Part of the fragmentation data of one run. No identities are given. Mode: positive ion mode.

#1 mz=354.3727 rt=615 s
mass = { 84.083,88.074,102.089,184.074,264.263,266.273,283.819,284.294,285.297,354.372 };
relInt = { 14,16,15,27,18,13,13,55,15,100 };

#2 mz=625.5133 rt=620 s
mass = { 239.054,264.122,264.268,265.121,265.268,455.192,477.991,511.288,622.031,623.030 };
relInt = { 17,18,62,22,34,18,16,16,100,33 };

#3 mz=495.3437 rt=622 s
mass = { 110.101,137.102,187.102,253.039,383.219,426.795,455.320,461.484,493.541,495.342 };
relInt = { 13,13,15,13,18,17,14,13,23,100 };

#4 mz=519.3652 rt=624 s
mass = { 189.161,250.142,251.044,295.109,307.109,363.168,364.177,407.240,408.237,519.367 };
relInt = { 13,16,11,12,27,33,9,45,24,100 };

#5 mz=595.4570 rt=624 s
mass = { 192.137,236.130,237.130,262.107,264.123,264.269,310.307,406.182,518.308,595.451 };
relInt = { 24,16,16,32,76,16,40,21,20,100 };

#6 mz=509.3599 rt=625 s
mass = { 204.152,245.117,245.195,254.243,310.311,397.233,506.354,507.373,507.439,509.360 };
relInt = { 13,13,13,17,26,29,15,16,15,100 };

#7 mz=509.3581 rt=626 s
mass = { 79.053,123.119,134.086,183.118,243.173,251.129,254.252,256.271,286.279,509.358 };
relInt = { 16,21,13,12,12,12,12,13,12,100 };

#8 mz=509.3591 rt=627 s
mass = { 81.071,98.107,217.189,236.193,318.846,321.274,341.321,394.337,397.240,509.359 };
relInt = { 10,9,8,8,8,13,8,8,15,100 };

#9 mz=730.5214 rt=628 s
mass = { 184.074,242.281,297.097,589.524,591.531,619.415,685.444,727.522,728.508,730.523 };
relInt = { 100,9,12,8,12,10,8,10,15,39 };

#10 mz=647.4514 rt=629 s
mass = { 87.047,264.268,265.270,346.276,406.303,535.319,536.331,538.329,609.297,647.450 };
relInt = { 10,100,10,22,11,11,20,10,10,86 };

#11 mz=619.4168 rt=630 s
mass = { 142.086,264.269,426.323,504.322,507.292,508.296,616.445,617.455,617.517,619.416 };
relInt = { 14,18,10,13,36,8,23,15,11,100 };

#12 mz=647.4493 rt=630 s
mass = { 184.077,264.267,265.271,282.282,346.272,436.260,535.322,536.335,630.614,647.444 };
relInt = { 12,100,15,14,20,13,26,13,12,63 };

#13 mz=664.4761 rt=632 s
mass = { 260.125,264.267,282.282,309.134,396.239,397.241,492.330,552.349,553.348,664.478 };
relInt = { 21,22,21,23,35,23,20,35,25,100 };

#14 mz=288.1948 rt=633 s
mass = { 84.045,107.864,175.063,186.052,188.070,200.065,202.084,214.124,261.128,288.193 };
relInt = { 16,15,90,32,39,16,15,15,13,100 };

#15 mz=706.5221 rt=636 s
mass = { 184.073,336.143,337.153,482.272,594.399,647.471,702.514,703.510,704.510,706.522 };
relInt = { 100,8,6,7,18,8,20,21,6,34 };

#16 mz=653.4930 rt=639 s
mass = { 110.101,264.269,265.272,282.276,371.372,591.449,633.614,634.638,651.485,653.492 };
relInt = { 11,47,27,13,11,10,11,10,21,100 };

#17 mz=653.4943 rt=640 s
mass = { 249.074,264.269,265.070,265.271,266.277,282.275,311.299,371.244,650.458,653.494 };
relInt = { 16,76,13,37,14,30,13,15,16,100 };

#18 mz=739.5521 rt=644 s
mass = { 184.073,263.239,450.270,647.416,735.518,736.455,736.515,737.451,737.514,739.548 };
relInt = { 97,30,28,30,45,29,67,30,37,100 };

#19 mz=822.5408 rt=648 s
mass = { 184.076,263.092,282.097,283.115,760.550,761.511,818.561,819.524,820.532,822.544 };
relInt = { 16,15,12,28,11,17,28,58,32,100 };

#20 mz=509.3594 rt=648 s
mass = { 219.168,237.144,285.112,336.806,356.202,397.234,398.234,399.240,469.322,509.361 };
relInt = { 3,3,6,3,3,41,12,5,3,100 };

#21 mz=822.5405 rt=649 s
mass = { 184.076,265.106,283.116,395.242,760.522,761.510,818.567,819.527,820.544,822.543 };
relInt = { 19,30,56,18,16,40,26,65,100,65 };

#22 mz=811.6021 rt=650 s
mass = { 184.073,237.111,360.144,362.161,363.163,380.174,436.229,463.280,756.537,809.568 };
relInt = { 76,35,35,100,30,64,67,34,45,30 };

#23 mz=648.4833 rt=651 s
mass = { 190.123,227.107,245.116,264.266,286.143,304.155,378.228,379.230,406.221,648.481 };
relInt = { 44,33,38,98,100,64,92,35,52,55 };

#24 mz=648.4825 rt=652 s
mass = { 190.121,245.117,264.268,286.143,304.156,322.168,360.215,378.227,406.225,648.482 };
relInt = { 56,32,69,100,34,22,30,94,54,34 };

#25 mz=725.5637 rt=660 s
mass = { 237.075,248.126,250.141,276.121,294.131,297.098,312.148,336.143,340.211,391.276 };
relInt = { 22,19,17,27,100,23,17,38,22,22 };

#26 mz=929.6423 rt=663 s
mass = { 159.136,319.223,467.431,635.389,747.501,764.538,847.633,847.677,870.626,929.644 };
relInt = { 14,14,15,16,14,15,16,14,30,100 };

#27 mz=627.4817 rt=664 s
mass = { 167.067,185.080,193.046,193.119,195.065,213.075,214.079,229.067,337.238,625.452 };
relInt = { 16,24,12,14,23,100,13,13,13,21 };

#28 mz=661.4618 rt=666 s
mass = { 249.180,264.267,337.200,477.314,478.318,549.348,601.441,604.452,659.508,661.465 };
relInt = { 20,23,19,61,56,21,21,27,26,100 };

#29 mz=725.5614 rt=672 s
mass = { 250.144,251.147,270.101,294.134,295.138,308.148,309.153,512.360,666.532,667.530 };
relInt = { 51,38,28,100,27,95,36,27,26,30 };

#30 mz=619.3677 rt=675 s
mass = { 80.049,262.257,264.271,265.271,286.183,449.300,558.021,561.408,617.571,619.368 };
relInt = { 17,39,33,30,24,18,17,22,23,100 };

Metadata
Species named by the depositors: Homo sapiens
Acquired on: maXis
Preparation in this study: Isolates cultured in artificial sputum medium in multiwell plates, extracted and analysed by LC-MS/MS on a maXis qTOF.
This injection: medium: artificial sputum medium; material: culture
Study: CF Strains ASM Media
MassIVE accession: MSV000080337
